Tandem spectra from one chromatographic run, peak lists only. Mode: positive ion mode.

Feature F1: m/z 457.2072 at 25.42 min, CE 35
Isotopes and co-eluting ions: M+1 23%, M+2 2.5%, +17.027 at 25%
192.184 0.25
210.151 0.41
276.746 0.04
343.291 0.03
359.138 0.08
371.177 0.04
412.153 0.06
416.888 0.05
422.086 0.21
438.336 0.05
440.204 1.00
441.913 0.25
443.131 0.07
449.794 0.05

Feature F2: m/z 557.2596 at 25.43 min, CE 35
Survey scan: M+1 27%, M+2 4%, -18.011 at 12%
233.154 0.13
253.962 0.04
255.220 0.03
291.186 0.39
309.303 0.08
393.788 0.04
394.664 0.07
420.272 0.73
428.876 0.03
444.275 0.24
481.179 0.03
506.921 0.03
510.934 0.03
513.247 0.05
515.628 0.12
521.207 0.55
529.450 0.05
530.960 0.03
539.101 1.00
539.993 0.03
542.366 0.13
548.293 0.08

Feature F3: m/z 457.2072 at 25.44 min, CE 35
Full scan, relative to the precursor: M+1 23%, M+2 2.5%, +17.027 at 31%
135.094 0.04
173.188 0.08
191.125 0.58
209.070 1.00
248.970 0.23
420.473 0.04
421.123 0.13
438.821 0.95

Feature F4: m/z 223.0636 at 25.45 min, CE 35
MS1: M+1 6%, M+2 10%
207.143 1.00
209.013 0.08

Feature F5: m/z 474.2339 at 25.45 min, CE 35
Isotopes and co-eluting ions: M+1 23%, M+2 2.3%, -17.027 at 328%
191.217 0.14
353.194 0.04
389.113 0.03
393.199 0.05
403.882 0.06
428.996 0.13
432.882 0.05
438.024 0.05
439.111 0.12
455.215 0.09
456.180 0.32
456.817 1.00
465.215 0.03
471.183 0.04

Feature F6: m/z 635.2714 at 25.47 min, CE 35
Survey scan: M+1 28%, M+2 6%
398.188 0.04
454.203 0.05
468.149 0.05
472.308 0.19
480.275 0.05
498.137 0.05
589.267 0.08
607.341 0.13
617.189 1.00

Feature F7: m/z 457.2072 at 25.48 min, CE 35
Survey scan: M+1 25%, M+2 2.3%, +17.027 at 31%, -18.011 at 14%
191.185 0.48
209.036 0.39
248.922 0.34
385.160 0.03
402.783 0.03
403.384 0.04
420.991 0.16
437.418 0.06
438.247 0.31
438.934 1.00

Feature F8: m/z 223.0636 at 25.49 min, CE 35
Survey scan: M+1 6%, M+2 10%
207.109 1.00
209.095 0.11

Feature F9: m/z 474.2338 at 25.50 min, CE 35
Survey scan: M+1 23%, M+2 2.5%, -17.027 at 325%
173.225 0.07
191.138 0.07
282.115 0.06
321.255 0.05
345.279 0.04
393.195 0.10
405.681 0.11
413.259 0.04
421.063 0.06
428.111 0.06
429.069 0.07
430.506 0.05
432.404 0.06
438.192 0.05
439.001 0.09
442.061 0.04
448.303 0.07
453.055 0.08
456.343 1.00
457.093 0.48
460.176 0.09
464.968 0.07

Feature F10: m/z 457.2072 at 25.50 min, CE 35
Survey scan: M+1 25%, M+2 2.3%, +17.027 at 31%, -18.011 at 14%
190.039 0.04
208.768 0.04
210.240 0.04
311.382 0.03
377.100 0.07
395.456 0.03
398.895 0.05
404.445 0.05
411.874 0.04
412.674 0.05
416.122 0.04
416.925 0.03
422.249 0.07
440.004 1.00
441.326 0.05
442.188 0.17
443.133 0.10

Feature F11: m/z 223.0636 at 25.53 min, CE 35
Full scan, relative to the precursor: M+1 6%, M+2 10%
207.071 1.00
208.135 0.21
209.062 0.10

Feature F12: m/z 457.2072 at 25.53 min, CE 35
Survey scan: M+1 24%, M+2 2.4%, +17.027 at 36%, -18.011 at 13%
191.138 0.25
209.189 0.26
248.993 0.07
373.416 0.04
413.309 0.03
421.053 0.17
436.259 0.04
438.802 1.00
441.068 0.15
442.085 0.05

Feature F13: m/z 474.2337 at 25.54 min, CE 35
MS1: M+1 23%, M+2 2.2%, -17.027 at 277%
191.111 0.15
209.057 0.04
393.119 0.03
405.302 0.08
405.959 0.05
411.104 0.06
427.985 0.10
429.134 0.10
430.190 0.06
430.801 0.04
432.753 0.04
437.111 0.04
438.392 0.20
439.075 0.07
455.347 0.08
456.009 0.05
456.701 1.00

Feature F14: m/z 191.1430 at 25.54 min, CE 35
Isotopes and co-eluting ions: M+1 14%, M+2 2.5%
71.091 0.06
85.115 0.06
95.057 0.04
105.116 0.04
107.126 0.06
121.134 0.32
123.098 0.08
133.076 0.11
135.132 0.16
147.126 0.24
149.184 0.25
150.100 0.17
163.204 0.09
173.180 1.00

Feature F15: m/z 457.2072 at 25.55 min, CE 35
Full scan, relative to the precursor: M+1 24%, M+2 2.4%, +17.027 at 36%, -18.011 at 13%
191.184 0.10
192.234 0.05
209.182 0.06
210.233 0.11
220.016 0.04
301.162 0.04
353.693 0.05
369.972 0.05
377.749 0.11
385.697 0.07
395.354 0.05
405.316 0.07
414.224 0.04
416.778 0.13
420.324 0.04
422.356 0.05
424.281 0.05
437.359 0.06
440.127 1.00
442.183 0.07
443.145 0.13
445.887 0.04

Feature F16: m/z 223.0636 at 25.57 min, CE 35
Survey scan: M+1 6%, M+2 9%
207.099 1.00
208.136 0.20
209.073 0.09

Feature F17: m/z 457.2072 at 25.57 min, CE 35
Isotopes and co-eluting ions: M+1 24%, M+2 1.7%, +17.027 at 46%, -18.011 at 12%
191.162 0.27
209.101 0.40
220.245 0.08
317.344 0.06
393.254 0.05
396.923 0.07
410.685 0.15
412.442 0.08
415.506 0.05
420.390 0.08
437.293 0.03
438.390 0.11
439.128 1.00
440.841 0.45
441.993 0.14
443.298 0.11
447.655 0.04

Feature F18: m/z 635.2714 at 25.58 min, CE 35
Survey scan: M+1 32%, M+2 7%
472.183 0.07
480.120 0.06
498.265 0.07
589.312 0.08
607.170 0.16
617.180 1.00

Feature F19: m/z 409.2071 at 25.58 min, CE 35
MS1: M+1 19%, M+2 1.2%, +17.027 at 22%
211.201 0.03
226.250 0.03
262.156 0.05
311.277 0.03
316.952 0.07
335.054 0.25
352.883 1.00
363.218 0.20
365.156 0.09
367.846 0.43
373.019 0.09
373.998 0.06
385.751 0.13
391.207 0.38
392.000 0.04
393.874 0.04
400.082 0.10
400.890 0.08

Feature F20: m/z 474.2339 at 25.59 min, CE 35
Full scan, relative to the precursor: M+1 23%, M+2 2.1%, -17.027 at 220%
179.232 0.04
191.221 0.50
207.788 0.05
284.045 0.07
393.384 0.04
397.340 0.07
410.962 0.10
416.164 0.05
428.000 0.06
428.733 0.07
432.744 0.30
437.242 0.13
438.179 0.25
438.840 0.33
442.165 0.08
452.403 0.07
455.512 0.18
456.237 0.46
456.905 1.00
458.881 0.15
465.191 0.06
465.920 0.09

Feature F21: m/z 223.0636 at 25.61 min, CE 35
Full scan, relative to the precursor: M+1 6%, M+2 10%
207.069 1.00
208.092 0.19
209.044 0.10

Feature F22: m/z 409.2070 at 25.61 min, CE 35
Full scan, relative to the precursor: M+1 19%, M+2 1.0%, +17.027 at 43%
225.060 0.05
317.096 0.04
334.855 0.18
352.957 1.00
363.061 0.04
367.177 0.04
367.852 0.16
370.163 0.04
391.047 0.16
399.751 0.03

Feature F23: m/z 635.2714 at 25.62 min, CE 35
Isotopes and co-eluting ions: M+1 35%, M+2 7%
472.272 0.05
480.139 0.05
498.165 0.06
589.287 0.05
607.318 0.10
617.196 1.00

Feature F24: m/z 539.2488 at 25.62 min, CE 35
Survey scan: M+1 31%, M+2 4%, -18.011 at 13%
161.190 0.04
197.238 0.79
207.163 1.00
217.171 0.05
231.200 0.08
233.190 0.10
234.999 0.06
255.287 0.09
273.240 0.90
291.284 0.42
315.088 0.06
419.072 0.04
429.162 0.06
437.173 0.04
445.032 0.05
455.147 0.84
477.376 0.04
481.356 0.24
485.108 0.04
495.321 0.05
503.084 0.12
520.958 0.27

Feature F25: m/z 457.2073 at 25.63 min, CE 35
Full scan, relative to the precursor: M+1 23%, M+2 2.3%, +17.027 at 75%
209.152 0.35
249.066 0.04
255.264 0.03
274.928 0.04
316.867 0.06
355.100 0.04
356.356 0.08
371.217 0.05
397.896 0.08
398.962 0.05
405.867 0.03
412.174 0.06
415.727 0.13
421.282 0.12
429.316 0.07
438.408 0.28
439.331 1.00
440.365 0.04
441.096 0.95
442.072 0.16
447.770 0.03

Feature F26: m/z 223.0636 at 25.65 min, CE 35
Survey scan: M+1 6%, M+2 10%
182.976 0.03
207.066 1.00
208.128 0.21
209.080 0.10

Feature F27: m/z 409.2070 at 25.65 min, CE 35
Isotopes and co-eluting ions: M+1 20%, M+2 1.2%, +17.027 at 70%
335.100 0.23
352.989 1.00
367.846 0.06
391.018 0.11

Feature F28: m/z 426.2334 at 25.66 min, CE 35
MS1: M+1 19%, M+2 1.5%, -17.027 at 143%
352.963 0.13
408.043 0.17
408.847 1.00

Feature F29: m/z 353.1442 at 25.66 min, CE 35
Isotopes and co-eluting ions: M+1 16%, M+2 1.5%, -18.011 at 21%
231.090 0.03
317.136 0.12
335.035 1.00

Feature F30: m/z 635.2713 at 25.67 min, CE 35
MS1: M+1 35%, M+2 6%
472.301 0.04
480.188 0.04
498.207 0.05
589.347 0.06
607.268 0.09
617.227 1.00

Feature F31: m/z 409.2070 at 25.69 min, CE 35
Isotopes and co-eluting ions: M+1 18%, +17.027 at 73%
335.000 0.13
352.891 1.00

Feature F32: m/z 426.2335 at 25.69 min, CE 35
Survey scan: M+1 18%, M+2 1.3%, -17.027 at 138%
352.877 0.12
407.796 0.08
408.851 1.00

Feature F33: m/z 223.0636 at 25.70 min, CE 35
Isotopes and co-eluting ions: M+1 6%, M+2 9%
207.119 1.00
208.997 0.10

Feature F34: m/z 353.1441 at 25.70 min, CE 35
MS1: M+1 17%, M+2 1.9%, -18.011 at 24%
231.065 0.04
317.155 0.13
334.986 1.00

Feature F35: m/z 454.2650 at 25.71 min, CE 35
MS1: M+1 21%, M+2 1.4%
317.003 0.05
335.162 0.40
352.327 0.12
352.971 1.00
408.316 0.10
409.013 0.28

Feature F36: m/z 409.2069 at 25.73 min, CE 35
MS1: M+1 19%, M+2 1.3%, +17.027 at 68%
335.053 0.14
352.922 1.00
390.963 0.03

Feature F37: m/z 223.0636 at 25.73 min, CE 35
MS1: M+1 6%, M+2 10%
207.134 1.00
208.997 0.09

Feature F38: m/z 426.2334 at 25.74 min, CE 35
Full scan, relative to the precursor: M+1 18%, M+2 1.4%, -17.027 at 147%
353.027 0.11
407.607 0.06
408.730 1.00

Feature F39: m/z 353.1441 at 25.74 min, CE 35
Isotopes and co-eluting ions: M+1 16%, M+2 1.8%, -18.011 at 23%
230.997 0.03
316.973 0.12
335.011 1.00

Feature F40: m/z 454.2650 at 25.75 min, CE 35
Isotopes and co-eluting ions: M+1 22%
317.117 0.07
335.049 0.51
352.436 0.13
353.071 1.00
408.239 0.09
408.915 0.36
437.201 0.04

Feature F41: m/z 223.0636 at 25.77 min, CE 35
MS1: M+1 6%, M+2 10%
207.059 1.00
208.156 0.19
209.078 0.09

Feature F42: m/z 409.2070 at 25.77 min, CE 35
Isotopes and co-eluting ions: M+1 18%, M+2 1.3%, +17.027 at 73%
323.005 0.05
327.345 0.03
335.059 0.28
346.207 0.04
353.128 1.00
365.319 0.06
367.896 0.25
373.736 0.03
374.737 0.05
391.059 0.18
400.215 0.04

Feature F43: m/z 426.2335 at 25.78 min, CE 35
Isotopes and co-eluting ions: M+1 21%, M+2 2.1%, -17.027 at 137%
352.914 0.16
408.100 0.28
408.861 1.00

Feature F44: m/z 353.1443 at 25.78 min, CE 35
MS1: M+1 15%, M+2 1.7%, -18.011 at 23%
311.822 0.06
317.144 0.11
335.046 1.00
337.079 0.06
344.174 0.07

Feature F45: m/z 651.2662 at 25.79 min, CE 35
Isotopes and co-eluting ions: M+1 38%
605.329 0.11
633.186 1.00

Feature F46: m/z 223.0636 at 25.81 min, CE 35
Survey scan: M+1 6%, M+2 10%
207.094 1.00
208.091 0.18
209.073 0.11

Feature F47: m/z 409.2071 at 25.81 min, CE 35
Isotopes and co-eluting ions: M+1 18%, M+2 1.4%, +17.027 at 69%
211.256 0.07
323.271 0.04
327.968 0.03
330.867 0.04
334.922 0.19
346.254 0.06
352.916 1.00
362.863 0.04
363.802 0.09
364.673 0.08
365.370 0.05
366.297 0.07
368.178 0.11
368.867 0.04
372.951 0.07
391.200 0.40
392.024 0.04
399.823 0.08

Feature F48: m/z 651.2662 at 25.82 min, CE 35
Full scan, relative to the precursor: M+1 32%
605.366 0.10
633.192 1.00

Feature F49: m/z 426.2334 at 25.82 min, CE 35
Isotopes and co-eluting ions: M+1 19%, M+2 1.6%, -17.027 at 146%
340.092 0.03
352.951 0.06
363.143 0.04
381.450 0.03
385.299 0.05
408.670 1.00
417.183 0.04

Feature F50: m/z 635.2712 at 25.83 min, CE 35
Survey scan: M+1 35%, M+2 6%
454.272 0.06
472.308 0.14
480.126 0.04
498.261 0.05
589.211 0.09
607.235 0.20
617.174 1.00

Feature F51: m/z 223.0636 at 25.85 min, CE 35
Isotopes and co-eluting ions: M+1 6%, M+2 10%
182.931 0.03
207.119 1.00
208.074 0.17
209.003 0.10

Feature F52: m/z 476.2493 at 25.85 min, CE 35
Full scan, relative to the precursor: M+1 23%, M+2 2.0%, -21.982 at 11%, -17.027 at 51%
175.162 0.56
193.028 0.39
211.155 0.35
249.074 0.05
422.878 0.07
431.008 0.04
440.415 0.20
441.124 0.38
457.997 0.15
458.918 1.00

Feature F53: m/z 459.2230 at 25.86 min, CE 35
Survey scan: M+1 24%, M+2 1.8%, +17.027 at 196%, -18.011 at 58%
175.151 1.00
193.146 0.56
211.150 0.41
249.073 0.08
265.044 0.04
405.121 0.04
417.422 0.11
422.943 0.10
423.777 0.04
431.234 0.03
440.869 0.51
441.694 0.05
442.952 0.07
450.245 0.07

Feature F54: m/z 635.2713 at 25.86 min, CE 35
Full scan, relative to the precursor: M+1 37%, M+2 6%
454.243 0.05
468.237 0.03
472.176 0.12
480.237 0.04
498.325 0.05
589.258 0.09
607.208 0.14
617.193 1.00

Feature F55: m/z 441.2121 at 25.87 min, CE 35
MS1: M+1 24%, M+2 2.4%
133.168 0.25
175.182 0.79
193.022 0.60
198.143 0.04
211.232 0.24
231.205 0.06
249.218 0.04
287.820 0.04
327.225 0.04
337.310 0.07
374.665 0.05
379.248 0.05
395.155 0.28
396.323 0.08
405.166 0.51
418.819 0.10
421.487 0.04
423.202 1.00
425.168 0.09
425.917 0.07
432.294 0.09
435.464 0.04

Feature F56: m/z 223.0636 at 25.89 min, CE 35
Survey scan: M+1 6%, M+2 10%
207.061 1.00
208.092 0.19
209.061 0.11

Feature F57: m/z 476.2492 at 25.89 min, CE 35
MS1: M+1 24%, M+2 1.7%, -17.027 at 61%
175.204 0.47
193.156 0.27
211.149 0.29
248.866 0.05
423.056 0.08
440.789 0.48
457.726 0.04
458.851 1.00

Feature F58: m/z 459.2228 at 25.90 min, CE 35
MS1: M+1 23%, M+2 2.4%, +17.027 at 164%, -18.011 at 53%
175.186 1.00
191.924 0.04
193.144 0.78
211.085 0.68
249.056 0.09
297.102 0.03
327.231 0.06
362.214 0.03
399.337 0.04
412.699 0.04
423.071 0.21
429.894 0.03
440.234 0.05
441.074 0.84
443.162 0.05
450.951 0.08

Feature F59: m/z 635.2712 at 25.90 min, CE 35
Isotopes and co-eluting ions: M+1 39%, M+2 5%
398.311 0.04
454.354 0.04
468.220 0.04
472.210 0.10
480.252 0.04
589.239 0.08
607.373 0.11
617.193 1.00

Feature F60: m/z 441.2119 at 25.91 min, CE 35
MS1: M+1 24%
175.163 0.74
193.147 0.38
211.270 0.06
251.239 0.05
283.147 0.05
334.810 0.06
361.434 0.07
366.998 0.09
377.909 0.07
379.258 0.12
394.958 0.42
395.993 0.20
397.333 0.18
399.973 0.28
405.258 0.22
406.114 0.06
418.990 0.07
421.510 0.14
423.338 1.00
425.119 0.11
427.374 0.11
432.220 0.33

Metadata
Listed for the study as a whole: Physcomitrium patens, blank sample
MS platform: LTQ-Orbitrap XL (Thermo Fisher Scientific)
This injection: organism: Physcomitrium patens; tissue: gametophore; strain: Gransden; treatment: 34S treatment
Data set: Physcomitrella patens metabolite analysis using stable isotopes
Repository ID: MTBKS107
